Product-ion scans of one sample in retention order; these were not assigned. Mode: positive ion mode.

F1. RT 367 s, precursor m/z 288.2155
175.064	999
286.183	773
186.062	456
188.073	207
146.063	169
174.060	157
147.071	124
189.076	110
187.062	107
162.055	98
157.055	89
159.075	83
180.082	83
172.081	77
168.082	74
201.070	74
173.086	62

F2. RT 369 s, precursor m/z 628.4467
89.060	999
354.871	809
333.208	785
517.330	785
584.862	785
586.374	714
276.162	690
272.225	642
259.114	618
435.232	618
287.981	595
269.299	571
439.351	571
135.098	547
519.682	547
501.348	500
433.240	476
456.742	476

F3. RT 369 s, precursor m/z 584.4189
563.356	999
566.403	806
564.380	754
435.307	736
101.061	719
309.910	701
411.210	648
227.204	631
313.116	596
243.941	578
187.060	561
325.233	561
581.374	561
177.117	526
427.224	526
301.097	508
287.181	491
239.166	473

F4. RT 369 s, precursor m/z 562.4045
199.174	999
144.078	812
357.144	791
89.060	729
95.084	729
290.170	729
155.151	687
181.158	666
212.109	666
215.091	645
497.288	624
123.115	604
334.188	604
161.131	562
164.155	500
485.321	500
559.407	500
163.144	479

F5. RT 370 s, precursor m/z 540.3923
538.384	999
371.169	659
537.411	559
468.064	519
325.290	439
303.180	399
526.373	380

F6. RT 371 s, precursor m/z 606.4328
407.194	999
144.082	836
562.380	836
581.307	713
177.109	693
377.217	693
221.144	632
581.707	611
585.279	611
325.153	592
504.336	592
540.359	592
149.028	530
437.203	510
540.863	510
225.076	489
327.121	489
514.392	469

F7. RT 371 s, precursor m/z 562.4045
181.162	999
163.152	948
217.181	677
199.165	610
121.101	593
89.062	576
161.123	491
347.181	406
171.137	390
227.195	390
336.234	372
221.148	356
467.431	339
515.376	339
559.387	339
377.217	271

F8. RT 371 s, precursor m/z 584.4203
565.375	999
385.220	937
119.876	691
438.337	691
286.199	615
581.364	584
392.290	538
314.234	492
299.176	430
566.571	430
240.163	415
313.105	399
411.224	399
437.325	399
564.343	399
465.270	384
301.097	369
455.281	369

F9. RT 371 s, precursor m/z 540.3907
276.046	999
286.178	926
284.079	814
251.092	777
538.523	777
335.195	740
465.284	740
497.261	740
331.180	703

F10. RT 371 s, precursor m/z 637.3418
581.246	999
337.024	501
393.092	449
582.246	304
525.179	264
394.097	165
147.119	126
469.118	113
239.047	111
338.031	93
583.242	93
526.190	85
527.191	82
351.159	53
352.175	49
227.080	47
295.116	46
628.440	46

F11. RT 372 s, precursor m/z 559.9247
181.171	999
197.149	874
384.214	687
221.135	624
331.169	624
461.236	624
506.701	624
97.108	603
199.177	583
146.063	562
244.171	562
177.118	520
85.099	500
494.280	500
353.133	437
377.224	416
380.301	416
523.322	416

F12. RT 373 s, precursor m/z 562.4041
163.152	999
181.157	740
199.174	419
200.168	384
513.497	357
559.350	294
496.352	285
272.205	277
166.089	268
95.090	259
419.226	250
377.212	241
96.094	196
165.162	196
191.189	196
307.201	196
518.377	196
168.132	187

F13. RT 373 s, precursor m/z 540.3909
537.374	999
260.169	845
238.162	691
482.197	519
177.118	480
377.200	480
242.124	461
485.351	461
382.056	442
286.200	423
486.307	423
497.091	403
524.446	384
214.120	365

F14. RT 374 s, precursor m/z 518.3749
515.369	999
81.079	878
89.061	878
178.120	878
166.097	817
313.219	787
421.225	787
433.307	787
249.187	726
458.176	696
276.176	666
200.132	636

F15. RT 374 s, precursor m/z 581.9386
286.181	999
437.328	970
385.223	940
296.196	749
107.075	617
210.128	573
565.359	529
196.077	514
357.203	500
408.167	500
413.227	500
211.136	470
540.372	441
270.336	367
133.091	353
267.177	338
298.221	323
244.141	309

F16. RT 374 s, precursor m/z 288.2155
286.183	999
186.060	830
175.067	756
188.070	455
146.061	344
161.059	206
199.096	174
177.076	169
214.120	169
198.081	159
212.101	159
173.078	153
160.073	148
175.903	132
202.066	127
147.074	122
187.087	116
176.071	111

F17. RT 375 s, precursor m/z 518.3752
350.074	999
488.390	891
256.148	837
507.291	729
399.279	594
161.035	513

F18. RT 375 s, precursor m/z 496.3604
435.341	999
289.162	951
270.179	731
172.123	609
155.192	536

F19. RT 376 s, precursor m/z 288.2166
286.184	999
186.061	596
175.069	449
147.072	151
187.066	151
198.099	138
200.072	108
249.298	108
174.047	105
188.069	105
214.092	98
272.223	98
240.184	95
160.074	88
183.072	88
192.081	72
273.216	69
172.081	66

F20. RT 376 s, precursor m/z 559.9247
301.209	999
163.153	982
181.166	931
144.082	779
153.129	711
143.112	626
272.202	626
199.090	576
304.192	576
360.684	559
395.391	559
296.218	525
284.208	508
182.167	491
135.121	457
209.962	423
177.118	390
525.294	390

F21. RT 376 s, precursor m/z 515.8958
133.084	999
111.076	931
158.979	704
257.246	659
329.120	659
419.253	636
334.146	613
377.460	613
477.296	568
277.171	545
375.185	545
415.242	500
411.471	477

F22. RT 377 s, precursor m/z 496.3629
89.061	999
413.257	799
394.364	749
127.043	525
173.120	525

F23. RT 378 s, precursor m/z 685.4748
440.204	999
598.446	882
301.208	764
326.177	735
235.250	705
458.380	705
287.171	617

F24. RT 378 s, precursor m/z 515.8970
257.251	999
441.362	421
260.173	392
275.258	353
89.067	304
258.243	294
109.107	284
427.304	274
95.090	255
214.092	255
514.379	245
513.526	235
470.372	225
507.276	225
133.091	196
262.182	196
378.228	186
465.271	186

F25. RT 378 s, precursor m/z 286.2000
175.065	999
186.058	746
147.070	265
159.073	261
174.052	245
176.073	228
200.075	207
272.208	199
284.337	199
188.073	166
199.096	137
202.084	129
214.092	129
258.192	124
130.068	120
284.164	120
146.060	116
240.154	108

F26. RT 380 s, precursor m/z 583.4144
437.321	999
385.221	731
286.185	565
239.164	424
267.190	234
270.193	210
296.128	210
211.062	190
123.115	175
271.175	171
473.141	171
339.269	166
240.163	161
239.236	146
368.289	146
169.038	136
188.064	132
302.183	127

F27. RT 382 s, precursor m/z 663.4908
551.330	999
495.268	804
439.207	555
552.331	441
383.143	352
607.394	336
496.275	244
301.208	152
661.490	133
440.201	125
553.361	103
289.010	95
294.017	87
322.309	76
307.033	70
333.994	70
211.220	68
578.070	65

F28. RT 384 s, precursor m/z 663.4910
495.264	999
551.328	908
439.205	603
383.143	419
496.266	411
607.388	267
552.334	218
382.293	125
328.081	121
384.145	121
497.279	108
608.419	108
307.109	106
301.227	102
661.489	85
363.170	78
333.987	76
440.198	72

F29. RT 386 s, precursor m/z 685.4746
467.114	999
221.173	971
354.776	971
478.201	971
245.138	943
301.208	943
449.268	749
330.276	694
271.154	583
441.104	555
497.275	555
442.189	527

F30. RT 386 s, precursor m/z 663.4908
551.326	999
495.269	769
607.385	419
661.488	377
440.202	314
496.264	298
552.335	298
383.143	293
439.205	217
555.729	128
544.352	123
289.010	105
327.069	86
384.137	76
133.106	71
307.111	71
163.079	65
441.211	65

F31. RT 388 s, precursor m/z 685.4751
327.231	999
619.080	376
90.984	316
553.329	297
496.367	267
348.215	247
413.749	237
172.098	218
428.214	208
497.255	208
173.086	198
682.514	198
419.043	188

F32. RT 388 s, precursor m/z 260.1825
175.065	999
176.062	170
189.079	107
188.078	103
174.086	100
177.101	97
168.083	90
246.127	90
186.068	77

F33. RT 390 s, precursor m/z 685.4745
440.209	999
251.972	837
327.224	837
597.730	837
328.230	813
403.237	790
383.154	604
551.337	581
381.297	558
635.428	558
497.283	511
537.209	488
316.919	441
399.317	441
552.325	441

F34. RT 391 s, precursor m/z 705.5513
551.330	999
372.338	930
495.273	861
175.071	827
439.246	758
566.497	758
671.617	723
510.455	654
607.384	654
701.355	448

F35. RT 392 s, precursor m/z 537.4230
107.974	999
370.213	552
277.170	492
259.197	462
226.955	432
369.208	432
212.101	403
135.121	373
286.189	373
317.668	358

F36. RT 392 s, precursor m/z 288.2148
186.057	999
286.186	946
175.064	785
146.063	422
200.069	398
159.069	386
147.066	375
176.076	309
161.043	250
130.064	238
188.074	202
198.093	184
285.337	166
156.090	155
222.902	155
226.139	155
201.080	149
270.179	149

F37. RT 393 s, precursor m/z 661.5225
495.272	999
551.334	803
439.209	647
383.140	487
607.386	380
496.264	345
659.331	220
552.350	192
199.105	124
211.210	124
543.892	117
311.292	114
440.215	110
608.386	107
240.964	75
289.021	75
170.938	71
251.042	71

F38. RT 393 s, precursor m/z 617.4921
240.962	999
386.153	605
410.152	549
260.162	520
353.960	324
188.957	281
615.478	281
577.334	267
578.348	253

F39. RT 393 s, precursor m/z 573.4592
286.183	999
299.154	637
569.884	603
230.125	551
288.205	551
241.137	517
201.116	500
369.355	500
555.359	500
217.115	448
255.230	431
270.192	431
134.108	413
259.191	327
290.182	327
554.411	224

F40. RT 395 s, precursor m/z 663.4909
551.333	999
495.267	980
439.207	686
496.272	559
383.143	401
661.480	345
552.323	341
608.391	278
607.389	231
440.205	158
507.391	155
384.153	123
497.266	120
476.169	107
309.115	104
274.186	92
327.064	92
521.444	89

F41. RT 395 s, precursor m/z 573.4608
288.209	999
440.248	633
371.207	520
286.185	478
532.344	464
298.174	408
369.373	394
539.339	394
90.978	352
220.179	352
535.334	352
177.093	338
287.187	338
326.223	338
265.973	323
167.150	295
273.195	295
368.351	295

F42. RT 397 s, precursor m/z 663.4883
495.270	999
551.330	682
439.204	572
552.337	459
383.145	390
496.268	339
607.389	302
608.407	226
251.052	177
384.142	115
553.339	113
594.104	106
260.924	91
436.898	88
305.104	86
328.073	86
440.223	74
509.432	74

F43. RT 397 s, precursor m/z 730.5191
686.442	999
687.447	450
685.438	362
509.662	153
688.446	106
509.330	81
509.993	71
685.684	46
102.063	45
704.453	42
507.291	39
647.374	36
424.910	34
243.952	33
510.342	33
686.729	31
371.170	30
726.962	29

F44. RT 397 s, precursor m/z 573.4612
487.348	999
212.120	864
304.203	837
159.067	810
537.401	756
287.182	621
395.378	621
483.261	621
555.363	459

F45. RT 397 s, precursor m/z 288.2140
186.055	999
175.066	971
286.183	733
147.066	271
188.076	212
202.094	206
184.081	185
189.080	185
159.072	147
254.152	147
146.063	141
225.144	136
183.080	114
198.099	109
258.167	71

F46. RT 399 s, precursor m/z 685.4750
496.262	999
440.218	758
85.105	740
289.162	740
221.154	648
89.067	611
177.118	574
287.139	574
333.179	481
509.331	481
385.265	444
553.358	444
395.276	425
515.333	407
432.353	389
513.410	389
552.344	389
501.421	370

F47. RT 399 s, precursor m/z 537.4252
258.161	999
285.176	911
369.210	852
535.466	793
286.183	735
89.012	705

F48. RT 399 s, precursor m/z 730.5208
686.440	999
685.437	490
687.443	414
509.325	129
688.441	66
331.169	63
657.811	49
175.138	42
144.082	40
210.119	38
523.264	37
664.920	37
188.099	36
413.205	35
704.457	35
221.154	34
469.377	34
703.431	33

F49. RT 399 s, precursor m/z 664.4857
495.271	999
551.328	973
496.272	764
439.209	697
383.146	447
607.390	439
552.335	426
440.205	269
384.143	230
608.387	134
553.331	129
435.247	119
166.093	116
133.091	106
654.872	103
213.086	98
497.267	93
251.056	88

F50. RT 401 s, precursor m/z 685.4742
133.092	999
552.335	738
377.199	676
188.108	646
81.073	615
89.063	600
166.097	553
333.194	523
427.277	508
496.262	461
177.120	430
543.386	415
665.484	415
158.095	400
683.645	400
429.296	369
383.140	354
464.267	354

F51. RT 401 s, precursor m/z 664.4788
495.265	999
551.334	681
496.271	560
439.206	472
607.393	446
552.332	369
608.402	296
440.198	266
383.139	222
89.066	195
327.072	143
384.151	121
343.887	110
144.081	97
375.196	88
333.197	77
497.264	77
85.101	75

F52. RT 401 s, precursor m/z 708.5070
551.324	999
607.405	946
465.298	767
579.388	767
584.062	678
537.389	643
680.748	624
289.172	607
439.198	571
675.437	571
706.432	571
496.266	553
221.144	535
421.238	535
549.466	535
507.275	518
177.118	500
309.192	482

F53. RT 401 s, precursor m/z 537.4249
260.174	999
287.192	559
327.110	439
286.188	346
244.131	333
337.217	320
171.137	306
245.138	293
369.232	293

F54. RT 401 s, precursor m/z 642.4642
144.099	999
232.141	769
188.108	672
85.105	653
392.290	653
333.189	634
397.318	596
420.218	576
177.114	538
377.205	538
603.211	519
405.094	461
508.137	442
286.181	423
593.435	403
137.944	384
578.115	365

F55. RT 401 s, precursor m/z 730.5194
686.440	999
685.441	441
687.439	342
688.451	71
264.198	47
166.089	45
566.222	41
133.091	37
334.192	31
110.064	30
287.127	30
301.208	30
271.143	28
73.063	26
659.070	25
399.265	23
250.194	22
253.167	22

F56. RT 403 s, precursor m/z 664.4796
495.267	999
439.207	584
551.328	578
552.333	314
496.277	263
384.149	230
383.145	227
89.062	148
608.392	130
440.219	116
607.385	113
327.081	103
307.117	96
144.082	87
553.343	85
554.318	67
168.108	64
289.151	63

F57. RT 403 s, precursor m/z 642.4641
177.120	999
89.062	938
166.097	856
377.225	836
529.363	693
297.305	653
260.163	632
466.247	591
369.159	571
611.585	571
506.673	550
577.580	550
210.128	510
526.287	510
293.099	489
133.091	469
549.885	448
557.399	448

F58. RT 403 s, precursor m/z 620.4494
362.344	999
240.957	867
579.338	867
377.242	830
89.061	773
155.104	735
409.157	735
177.126	660
577.332	660
131.077	603
242.948	603
287.149	603
329.223	603
411.143	603
558.408	603
389.166	584
144.082	565
578.369	528

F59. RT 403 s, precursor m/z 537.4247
258.151	999
287.186	836
286.182	795
369.223	591
435.659	449

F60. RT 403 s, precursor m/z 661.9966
495.268	999
439.203	560
551.338	489
383.144	228
496.276	214
607.394	197
144.082	178
327.078	153
552.335	153
133.091	145
166.097	117
608.393	115
384.129	103
272.247	92
333.193	82
188.099	77
440.216	77
465.284	70

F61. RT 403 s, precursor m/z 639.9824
177.118	999
587.348	999
166.092	929
102.070	859
306.207	813
133.098	720
373.199	674
545.365	674
107.075	651
347.169	627
444.297	627
595.331	627
331.181	604
402.904	558
255.242	534
283.274	511
371.354	511
427.317	511

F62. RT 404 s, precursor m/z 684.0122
495.271	999
552.327	632
607.394	542
551.338	423
496.261	310
383.150	293
439.218	277
440.207	271
144.075	237
307.112	220
608.398	209
177.114	192
664.435	192
326.212	186
496.921	186
663.460	186
333.183	175
384.152	175

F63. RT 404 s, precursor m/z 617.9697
240.960	999
577.342	829
89.062	693
242.959	579
377.223	556
579.340	545
144.082	431
188.099	431
83.095	409
168.108	409
265.183	340
611.334	340
421.238	329
166.097	318
379.183	318
170.946	307
177.122	307
333.186	307

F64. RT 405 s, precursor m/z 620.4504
240.961	999
409.156	930
579.343	760
377.213	484
577.337	427
177.109	302
580.348	295
576.156	270
576.936	251
133.086	245
260.173	239
146.094	226
333.191	226
421.245	226
199.123	220
242.959	214
411.142	214
170.938	195

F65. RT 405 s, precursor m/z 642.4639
177.117	999
598.415	744
533.035	553
89.066	531
188.104	500
166.084	436
333.179	436
175.088	383
349.167	372
377.227	351
553.343	351
199.087	340
286.167	340
135.099	319
440.195	319
555.640	287
87.045	276
217.106	276

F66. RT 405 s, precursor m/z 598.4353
596.294	999
166.097	802
144.078	511
558.589	464
446.274	299
359.196	252
377.243	236
287.145	228
133.090	212
83.094	197
117.094	197
496.608	181
290.203	173
569.321	173
375.197	165
471.326	165
89.066	157
289.173	157

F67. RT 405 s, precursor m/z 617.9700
242.959	999
240.960	799
577.331	749
144.082	662
579.344	587
85.105	549
102.076	549
410.168	537
285.219	500
87.045	487
289.162	462
349.179	462
421.246	462
90.068	450
155.104	425
409.137	400
243.126	362
133.091	337

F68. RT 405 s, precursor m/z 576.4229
133.091	999
144.082	821
89.060	696
177.116	607
240.961	589
146.094	571
324.670	571
333.191	571
283.177	517
471.395	517
175.105	500
291.127	500
411.147	482
515.362	482
321.234	464
513.381	464
222.949	428
267.180	428

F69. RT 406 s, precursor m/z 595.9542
421.238	999
177.118	921
377.224	686
166.089	671
144.080	640
89.066	515
317.248	452
537.400	452
188.099	437
283.177	421
286.243	421
314.223	421
300.191	406
526.068	390
259.115	375
333.167	375
465.278	375
567.300	375

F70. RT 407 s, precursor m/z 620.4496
240.963	999
242.963	431
577.335	322
409.147	255
576.904	252
166.096	223
89.065	193
579.333	185
144.079	176
210.124	176
580.340	170
111.123	167
177.117	155
377.203	152
222.949	138
199.090	132
443.297	123
613.334	120

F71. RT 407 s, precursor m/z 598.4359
596.293	999
144.079	493
166.092	473
89.062	447
377.211	395
177.114	329
124.086	237
155.104	230
421.215	230
441.299	230
311.089	204
444.277	204
298.217	197
391.179	197
292.858	191
457.310	191
159.107	177
589.759	177

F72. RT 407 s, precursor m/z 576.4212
240.964	999
291.126	999
221.147	932
144.074	888
166.096	822
319.146	822
116.020	799
343.071	799
518.375	733
347.204	710
394.743	710
135.113	688
179.125	688
265.162	688
414.267	688
177.117	666
369.145	666
421.233	644

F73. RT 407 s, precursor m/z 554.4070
188.108	999
466.081	880
89.066	761
311.224	737
210.118	713
504.464	713
146.101	690
160.073	690
166.096	666
552.847	642
457.316	618
463.264	595
221.144	571
239.122	571
133.091	547
377.211	547
551.415	547
552.397	523

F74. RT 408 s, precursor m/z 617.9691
240.958	999
577.339	939
133.089	623
144.080	550
242.960	550
579.334	510
166.094	396
557.383	382
409.150	349
441.331	315
303.213	309
576.904	275
578.344	268
305.159	261
576.387	228
232.121	221
89.060	215
87.051	201

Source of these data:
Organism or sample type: Pseudomonas aeruginosa
Mass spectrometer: microTOF LC
Extract: ethyl acetate/methanol
Strain: PA14
Genotype: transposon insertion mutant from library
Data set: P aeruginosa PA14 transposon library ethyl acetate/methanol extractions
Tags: proteomics
